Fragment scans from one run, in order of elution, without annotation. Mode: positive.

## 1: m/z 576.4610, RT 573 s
576.4660 (100)
573.3658 (61)
117.0927 (11)
413.0872 (9)
258.1611 (8)
299.2596 (8)
337.1596 (8)
161.1284 (8)
527.3397 (7)
165.0894 (7)
570.9372 (7)
141.1243 (6)
207.1143 (6)
226.8725 (6)
111.1168 (6)
427.3352 (6)
574.4363 (6)
253.2532 (6)

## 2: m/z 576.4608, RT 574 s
576.4648 (100)
334.2294 (12)
253.2499 (11)
324.2764 (9)
310.3139 (9)
573.4094 (9)
573.3578 (9)
574.3552 (8)
139.0732 (8)
140.0623 (8)
534.9995 (7)
427.1951 (7)
574.5794 (7)
552.2666 (7)
123.0500 (6)
343.1954 (6)
137.1312 (6)
282.2926 (6)

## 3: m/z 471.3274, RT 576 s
471.3280 (100)
98.9867 (8)
469.3228 (7)
339.2854 (5)
469.2705 (5)
469.4365 (5)
321.3506 (5)
283.1779 (4)
400.2554 (4)
391.9355 (4)
468.3513 (4)
164.9038 (4)
398.2408 (4)
89.0595 (3)
419.2405 (3)
409.2044 (3)
467.1680 (3)

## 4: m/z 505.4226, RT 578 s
505.4250 (100)
503.2844 (46)
457.2777 (8)
503.2308 (5)
485.3871 (4)
185.1637 (3)
502.2997 (3)
399.1825 (3)
283.1761 (2)
458.4176 (2)
307.2467 (2)
198.0850 (2)
440.8401 (2)
502.2654 (2)
458.2803 (2)
502.4608 (2)
503.5591 (2)

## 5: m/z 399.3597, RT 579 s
299.1600 (100)
399.3652 (70)
199.0710 (34)
79.0550 (13)
143.0129 (11)
397.2929 (10)
162.1319 (10)
255.1367 (9)
173.1305 (9)
241.1935 (8)
91.0551 (7)
353.2226 (7)
397.2584 (7)
102.0974 (7)
327.1577 (7)
123.0768 (6)
145.0978 (6)
177.1247 (6)

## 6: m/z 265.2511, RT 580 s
265.2548 (100)
149.1306 (15)
83.0846 (12)
247.2376 (10)
97.0633 (10)
109.1004 (9)
120.9574 (9)
85.0629 (8)
207.0599 (8)
97.0989 (7)
153.1226 (7)
135.1176 (6)
179.1480 (6)
138.0909 (5)
224.2320 (5)

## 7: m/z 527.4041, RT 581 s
527.4067 (100)
327.2254 (35)
245.1472 (34)
95.0862 (10)
508.5109 (10)
525.2893 (9)
509.4018 (9)
447.4262 (7)
191.0902 (6)
265.1553 (6)
286.1888 (6)
122.1013 (6)
509.2507 (5)
328.2167 (5)
98.9820 (5)
91.0645 (5)
525.3588 (5)
329.2252 (4)

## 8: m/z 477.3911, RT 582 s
477.3957 (100)
98.9831 (84)
435.3586 (22)
267.1684 (12)
124.9362 (8)
311.1392 (7)
135.1130 (6)
475.7860 (6)
338.2530 (6)
393.2227 (5)
474.3470 (5)
307.1100 (5)
474.3170 (5)
475.3325 (5)
98.8621 (5)
254.1881 (4)
333.2750 (4)
146.9826 (4)

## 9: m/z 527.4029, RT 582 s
527.4059 (100)
327.2255 (83)
245.1476 (27)
525.2931 (20)
525.4475 (14)
328.2310 (14)
246.1529 (12)
525.3576 (10)
337.4110 (9)
273.2571 (9)
215.1581 (7)
525.8507 (7)
389.1148 (6)
524.3600 (6)
493.2422 (6)
256.2579 (5)
151.0732 (5)
252.2767 (5)

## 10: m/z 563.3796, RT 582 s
561.3237 (100)
527.4081 (61)
310.3106 (31)
282.2808 (30)
327.2255 (25)
245.1482 (24)
528.4063 (22)
561.3966 (21)
328.2253 (21)
80.9473 (20)
563.3811 (16)
505.4156 (16)
560.3844 (15)
516.3284 (10)
506.4197 (8)
517.3365 (8)
505.4560 (8)
193.1238 (8)

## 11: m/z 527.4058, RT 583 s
527.4025 (100)
327.2271 (78)
245.1467 (34)
525.8517 (11)
525.2826 (10)
328.2292 (9)
525.4487 (8)
525.3337 (7)
252.2644 (6)
508.5310 (6)
486.9785 (5)
233.1822 (5)
121.0967 (5)
192.9003 (5)
265.2738 (5)
524.4484 (5)
358.8158 (4)
509.5204 (4)

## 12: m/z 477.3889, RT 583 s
98.9831 (100)
477.3899 (70)
267.1673 (9)
435.3605 (8)
155.0176 (5)
419.2319 (5)
436.3721 (4)
474.4184 (4)
137.0543 (4)
85.1022 (4)
267.1950 (4)
311.1420 (4)
475.2508 (4)
124.9391 (4)
376.9023 (4)
363.1692 (3)
253.1016 (3)
334.2629 (3)

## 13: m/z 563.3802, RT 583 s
561.3191 (100)
527.4054 (98)
561.3854 (42)
528.4077 (41)
245.1495 (32)
310.3085 (30)
327.2253 (27)
505.4095 (27)
80.9479 (25)
563.3722 (23)
282.2777 (22)
560.3857 (16)
309.3257 (14)
258.1754 (11)
561.2048 (10)
545.4927 (9)
262.2514 (9)
560.3298 (8)

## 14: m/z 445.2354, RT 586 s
445.2383 (100)
443.3384 (34)
443.3035 (27)
399.2511 (19)
299.1588 (11)
443.4156 (11)
267.3179 (9)
399.3773 (7)
249.1818 (7)
200.0788 (7)
399.2113 (7)
143.0063 (7)
169.0853 (6)
277.2161 (6)
443.2217 (6)
400.2353 (5)
298.9994 (5)
317.2424 (5)

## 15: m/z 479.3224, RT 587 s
479.3242 (100)
98.9836 (29)
477.3948 (12)
311.1339 (10)
267.1654 (7)
435.3510 (5)
477.2679 (3)
477.3489 (3)
311.1639 (3)
333.8774 (3)
142.9486 (3)
190.9713 (3)
477.3239 (2)
126.9399 (2)
250.0981 (2)
436.3378 (2)
312.1418 (2)
283.2583 (2)

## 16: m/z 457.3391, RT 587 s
457.3380 (100)
411.2753 (9)
452.7977 (6)
247.2416 (6)
149.1370 (5)
89.0582 (4)
311.3017 (4)
119.0886 (4)
401.1646 (3)
274.1840 (3)
97.0990 (3)
455.1999 (3)
145.1200 (3)
409.1548 (3)
125.1319 (3)
182.1565 (3)
374.9733 (3)
455.2546 (3)

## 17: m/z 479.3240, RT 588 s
479.3235 (100)
98.9828 (41)
116.9919 (8)
435.3509 (6)
267.1705 (5)
268.1786 (4)
124.9352 (4)
319.1278 (3)
311.1302 (3)
477.3896 (2)
476.3069 (2)
166.1262 (2)
311.0184 (2)
133.0852 (2)
154.0029 (2)
420.9691 (2)
434.0371 (2)
98.9567 (2)

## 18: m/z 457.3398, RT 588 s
457.3392 (100)
223.2332 (8)
413.4033 (8)
416.9849 (7)
291.0787 (7)
101.9975 (7)
289.1550 (6)
411.2704 (6)
311.2959 (5)
453.4428 (5)
454.3807 (5)
213.1644 (5)
290.8243 (5)
455.0407 (5)
398.3439 (4)
415.2071 (4)

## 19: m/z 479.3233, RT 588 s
479.3230 (100)
98.9837 (24)
311.1400 (9)
435.3588 (5)
477.4053 (5)
267.1714 (3)
477.0127 (3)
124.9347 (2)
436.3576 (2)
148.9384 (2)
268.1835 (2)
477.3608 (2)
465.3813 (2)
437.3715 (2)
81.0698 (1)
477.8150 (1)
346.0843 (1)
394.2901 (1)

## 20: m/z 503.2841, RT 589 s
503.2771 (100)
501.3416 (27)
457.2784 (20)
458.2802 (11)
464.9886 (10)
459.3542 (10)
414.1485 (9)
120.0287 (8)
399.2129 (8)
463.4127 (8)
285.0934 (8)
353.2452 (8)
411.2822 (8)
190.9004 (8)
192.0895 (8)
222.0928 (8)
445.3132 (7)
399.2462 (6)

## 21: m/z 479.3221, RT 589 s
479.3221 (100)
98.9827 (28)
311.1356 (9)
124.9375 (8)
435.3612 (7)
267.1701 (5)
312.1363 (4)
436.3589 (3)
361.2198 (3)
477.2354 (2)
329.1426 (2)
267.1368 (2)
441.3521 (2)
80.9398 (2)
116.9924 (2)
142.9468 (2)
407.1804 (1)
399.3139 (1)

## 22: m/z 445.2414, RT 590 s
445.2410 (100)
443.3307 (47)
399.2415 (40)
400.2651 (21)
299.1602 (10)
199.0752 (10)
107.9646 (9)
102.0992 (6)
187.0957 (6)
205.0572 (6)
381.3234 (6)
165.1644 (6)
212.0972 (6)
399.1768 (4)
118.0904 (4)
101.0976 (4)
157.1207 (4)
143.0127 (3)

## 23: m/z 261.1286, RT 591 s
261.1284 (100)
175.0639 (5)

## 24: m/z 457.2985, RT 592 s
455.2762 (100)
455.3817 (94)
80.9475 (82)
177.0726 (82)
254.0738 (82)
115.0733 (79)
455.1730 (79)
140.9762 (76)
401.1652 (76)
85.0276 (74)
413.3618 (74)
421.3369 (65)
101.0713 (62)
190.8982 (56)
286.2622 (56)
451.7446 (56)
454.3725 (56)
455.3339 (56)

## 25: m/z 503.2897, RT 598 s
457.2746 (100)
501.3242 (43)
501.3695 (31)
233.2389 (26)
437.2105 (25)
171.1013 (24)
458.2753 (24)
500.2644 (23)
306.2064 (21)
80.9467 (19)
173.1056 (18)
444.0942 (18)
484.4297 (18)
501.2731 (17)
217.1071 (16)
434.9635 (15)
461.0431 (15)
473.1581 (14)

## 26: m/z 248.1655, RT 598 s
124.0854 (100)
125.0896 (13)
148.0846 (6)
206.1409 (5)
80.9455 (4)
189.1086 (3)
195.9596 (3)
91.0539 (2)

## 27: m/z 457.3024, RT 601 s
286.9814 (100)
411.2734 (69)
87.0557 (67)
289.1518 (63)
89.0593 (47)
310.7033 (47)
322.9936 (47)
80.9489 (45)
430.8153 (45)
250.8089 (41)
372.9630 (41)
341.1989 (39)
400.9834 (39)
454.9761 (39)
455.3336 (33)

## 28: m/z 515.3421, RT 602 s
513.5078 (100)
513.3667 (77)
89.0578 (61)
286.9957 (59)
512.5112 (53)
457.3432 (52)
327.1989 (45)
348.1327 (45)
324.9297 (44)
512.3881 (44)
208.9641 (42)
184.9862 (41)
469.3531 (41)
99.1156 (39)
313.3193 (39)
257.2695 (38)
312.2946 (38)
343.8273 (38)

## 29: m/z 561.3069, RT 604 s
559.3824 (100)
559.5172 (54)
546.5209 (35)
264.2696 (25)
282.2799 (24)
247.2483 (12)
310.3102 (12)
515.3213 (10)
516.3257 (9)
479.3239 (8)
252.2717 (7)
265.2717 (7)
270.2014 (7)
283.2417 (7)
558.4880 (6)
262.2521 (6)
89.0585 (6)
162.1321 (5)

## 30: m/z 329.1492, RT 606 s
327.1483 (100)
327.2147 (70)
286.9898 (63)
124.0834 (53)
283.1245 (49)
158.9570 (47)
260.1177 (46)
283.1942 (42)
326.3676 (42)
262.1319 (37)
266.8660 (33)
327.2566 (32)

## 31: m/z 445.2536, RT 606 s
443.3053 (100)
399.2360 (39)
400.2442 (26)
107.9642 (22)
442.3434 (20)
288.1266 (19)
200.0773 (16)
378.9976 (16)
101.0960 (14)
399.1364 (14)
342.1861 (13)
154.0955 (12)
369.2253 (12)
333.2806 (11)
82.9440 (10)
341.1981 (10)

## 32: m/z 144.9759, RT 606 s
121.9652 (100)
131.9600 (24)
134.9440 (3)
123.9715 (2)

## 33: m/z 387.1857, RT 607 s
385.2564 (100)
356.9751 (42)
341.1877 (41)
284.1569 (40)
371.2273 (38)
259.0752 (30)
344.9813 (30)
221.1305 (28)
342.1860 (26)
272.9699 (24)
339.2123 (21)
241.1170 (20)
242.1117 (20)
295.1855 (19)
135.0035 (17)
285.1540 (17)
383.4282 (17)
221.1136 (17)

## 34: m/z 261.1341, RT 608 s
259.2823 (100)
166.0826 (88)
159.0425 (75)
90.9773 (69)
132.9812 (69)
216.1245 (66)

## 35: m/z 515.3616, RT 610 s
515.3546 (100)
257.2712 (14)
343.1239 (9)
85.1000 (9)
216.9165 (9)
512.5070 (8)
384.0086 (8)
428.2653 (7)
377.0249 (7)
142.0840 (7)
483.3129 (7)
118.0832 (6)
491.8439 (6)
512.8807 (6)
179.9718 (6)
205.1930 (5)
496.0250 (5)
219.0554 (5)

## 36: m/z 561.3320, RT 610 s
559.3793 (100)
561.3264 (90)
559.5096 (17)
264.2697 (14)
310.3093 (13)
479.3247 (9)
124.0906 (9)
432.0465 (6)
455.2496 (6)
515.3215 (6)
394.8218 (6)
546.5405 (6)
558.4960 (6)
556.0267 (5)
386.9836 (5)
255.1544 (5)
399.9735 (5)
243.1916 (5)

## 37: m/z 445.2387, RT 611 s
445.2404 (100)
443.3348 (17)
442.3863 (13)
443.3049 (9)
400.2484 (8)
107.9676 (6)
190.0667 (6)
301.2522 (5)
222.1586 (5)
353.0916 (4)
210.2456 (4)
237.1098 (4)
101.0963 (4)
399.2343 (4)
162.9394 (4)
216.9209 (4)
385.1365 (4)
255.2330 (3)

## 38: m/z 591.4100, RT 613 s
555.4420 (100)
556.4381 (36)
588.3886 (35)
327.2244 (34)
533.4619 (27)
80.9462 (23)
588.5486 (22)
589.3546 (19)
545.3700 (19)
310.3092 (17)
589.5467 (14)
90.9746 (12)
589.4279 (11)
273.1809 (11)
269.1500 (10)
328.2374 (9)
587.9585 (9)
487.2471 (9)

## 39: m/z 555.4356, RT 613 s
555.4359 (100)
327.2259 (48)
273.1774 (17)
328.2276 (9)
553.3475 (5)
553.8546 (4)
274.1758 (4)
534.5210 (3)
261.1646 (2)
264.2681 (2)
177.1135 (2)
553.2573 (2)
186.1198 (2)
88.0458 (2)
188.1024 (2)
188.0109 (2)
275.1974 (2)
313.2878 (2)

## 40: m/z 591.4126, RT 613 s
555.4379 (100)
556.4447 (79)
327.2271 (46)
588.5539 (20)
589.3521 (20)
533.4579 (20)
273.1787 (17)
588.3768 (15)
80.9460 (13)
589.4326 (12)
328.2232 (11)
557.4412 (11)
310.3105 (11)
588.8729 (10)
274.1871 (9)
283.2617 (9)
263.2610 (9)
339.6629 (8)

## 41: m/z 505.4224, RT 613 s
503.2825 (100)
505.4211 (50)
457.2760 (14)
458.2786 (10)
85.0277 (7)
399.2401 (7)
446.8680 (6)
436.9229 (6)
503.4514 (6)
383.9088 (6)
303.1572 (5)
191.1010 (5)
215.9256 (4)
473.8325 (4)
336.2018 (4)
412.2800 (4)
355.1113 (4)
208.1433 (4)

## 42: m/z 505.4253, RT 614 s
503.2838 (100)
505.4207 (91)
457.2736 (16)
168.0741 (12)
198.8098 (7)
364.0813 (7)
457.3387 (5)
498.7592 (5)
502.3856 (5)
431.3592 (4)
400.2414 (4)
503.3521 (4)
115.9633 (4)
203.0667 (4)
399.2331 (4)
437.1826 (4)
319.2103 (3)
388.2511 (3)

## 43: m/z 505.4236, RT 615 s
503.2822 (100)
505.4252 (85)
457.2956 (14)
399.2338 (8)
488.5649 (7)
77.0051 (7)
272.1070 (7)
457.2674 (6)
289.8875 (6)
400.0380 (6)
503.1715 (6)
502.2276 (6)
183.0710 (5)
501.2385 (5)
502.3348 (5)
233.0761 (5)
458.2779 (4)
447.2623 (4)

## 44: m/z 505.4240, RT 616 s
503.2821 (100)
505.4211 (84)
457.2753 (17)
400.2516 (6)
107.9638 (6)
413.2904 (5)
445.1375 (5)
502.7737 (5)
148.9835 (4)
363.2637 (4)
437.1953 (4)
503.3792 (4)
247.1664 (4)
503.4290 (3)
205.1092 (3)
358.1994 (3)
399.1953 (3)
448.2785 (3)

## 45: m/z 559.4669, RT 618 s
559.4717 (100)
273.1823 (33)
557.4412 (29)
556.4325 (22)
87.0456 (22)
328.2305 (21)
557.3777 (20)
327.2266 (19)
203.1249 (15)
161.1837 (15)
157.1191 (12)
121.0981 (12)
181.9859 (12)
310.3159 (12)
516.3090 (12)
493.2187 (11)
515.3316 (11)
111.1136 (11)

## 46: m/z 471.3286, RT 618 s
471.3305 (100)
323.6899 (8)
433.0070 (7)
469.3089 (6)
355.8708 (6)
327.1791 (5)
349.1587 (5)
423.2406 (5)
469.3760 (5)
393.3169 (4)
469.2169 (4)
468.3721 (4)
468.5310 (4)
469.5754 (4)

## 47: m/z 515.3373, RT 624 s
362.8824 (100)
512.4976 (88)
403.9655 (76)
479.3290 (67)
173.1207 (64)
381.6646 (64)
513.2953 (64)
428.9222 (61)
306.9794 (58)
513.3584 (58)
513.4940 (58)
427.2672 (55)
431.1889 (55)

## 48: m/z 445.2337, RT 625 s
445.2402 (100)
443.3326 (23)
443.3038 (20)
399.2394 (15)
428.1755 (7)
391.7064 (6)
341.1906 (6)
189.0508 (5)
400.2361 (5)
192.0431 (5)
391.1704 (5)
401.2512 (5)
137.1332 (4)
191.1425 (4)
302.8615 (4)
299.1420 (4)
443.3861 (4)
290.3179 (3)

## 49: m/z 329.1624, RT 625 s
158.9631 (100)
240.1785 (73)
261.1128 (73)
209.0991 (71)
90.9771 (67)
80.9482 (60)
188.0986 (60)
283.1296 (53)
227.1120 (49)
327.3694 (36)

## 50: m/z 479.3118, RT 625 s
124.9351 (100)
311.1365 (48)
365.3492 (45)
397.3671 (45)
477.2397 (44)
477.3011 (42)
477.4357 (41)
165.8047 (40)
436.3629 (40)
178.9912 (38)
412.8699 (38)
142.9424 (34)
420.2415 (33)
310.9236 (31)
421.1836 (31)
189.0163 (28)
90.9635 (26)
435.1674 (25)

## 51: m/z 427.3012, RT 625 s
427.3002 (100)
425.2082 (6)
165.0892 (5)
386.9846 (5)
404.8823 (4)
369.1005 (3)

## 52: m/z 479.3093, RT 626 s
311.1387 (100)
124.9343 (78)
132.8699 (44)
267.2696 (29)
312.1243 (22)
133.0835 (19)
417.2640 (19)
438.9525 (19)
142.9446 (18)
465.3582 (18)
212.9263 (16)
459.2594 (16)

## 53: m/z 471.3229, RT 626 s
471.3298 (100)
468.5487 (8)
397.9164 (6)
173.0925 (6)
244.9879 (6)
360.2395 (6)
174.0585 (5)
431.0189 (5)
468.7996 (5)
81.0720 (4)
357.3669 (4)
177.1118 (4)
300.1749 (4)
404.9794 (4)
469.3488 (4)
467.3550 (4)
468.3986 (4)
469.3970 (4)

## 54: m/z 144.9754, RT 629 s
121.9653 (100)
131.9609 (11)
103.9573 (2)
123.9654 (2)

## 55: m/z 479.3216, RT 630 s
479.3237 (100)
311.1289 (14)
124.9354 (9)
477.2770 (7)
477.3303 (5)
477.2510 (5)
114.0932 (5)
243.2833 (5)
128.1498 (4)
100.9889 (4)
241.1044 (4)
321.1317 (4)
411.1741 (4)
150.0514 (4)
98.9809 (4)
407.2337 (4)
299.3015 (3)
434.1226 (3)

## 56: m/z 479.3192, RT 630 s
479.3257 (100)
124.9384 (9)
83.0903 (6)
142.9436 (6)
80.9478 (5)
158.9640 (5)
311.1361 (4)
311.2838 (4)
408.9248 (4)
477.2190 (4)
135.9660 (4)
414.0250 (4)
244.9215 (3)
98.9843 (3)
99.0197 (3)
116.9961 (3)
241.2104 (3)
477.3955 (3)

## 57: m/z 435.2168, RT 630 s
98.9831 (100)
435.2116 (21)
197.0603 (7)
321.1417 (6)
241.0391 (5)
116.9928 (5)
216.9252 (5)
116.0764 (5)
387.0828 (4)
267.1752 (4)
287.1093 (4)
369.0157 (4)
375.1187 (4)
233.0838 (4)
295.9152 (4)
432.3393 (3)

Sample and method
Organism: Homo sapiens
Acquired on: maXis impact HD
Preparation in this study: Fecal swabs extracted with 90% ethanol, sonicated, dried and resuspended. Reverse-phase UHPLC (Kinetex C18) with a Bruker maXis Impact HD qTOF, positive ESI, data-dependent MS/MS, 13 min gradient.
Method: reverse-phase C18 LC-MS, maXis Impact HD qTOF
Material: stool (fecal swab)
Extract: 90% ethanol-water
Title: American Gut Phase 1 - Metabolomics
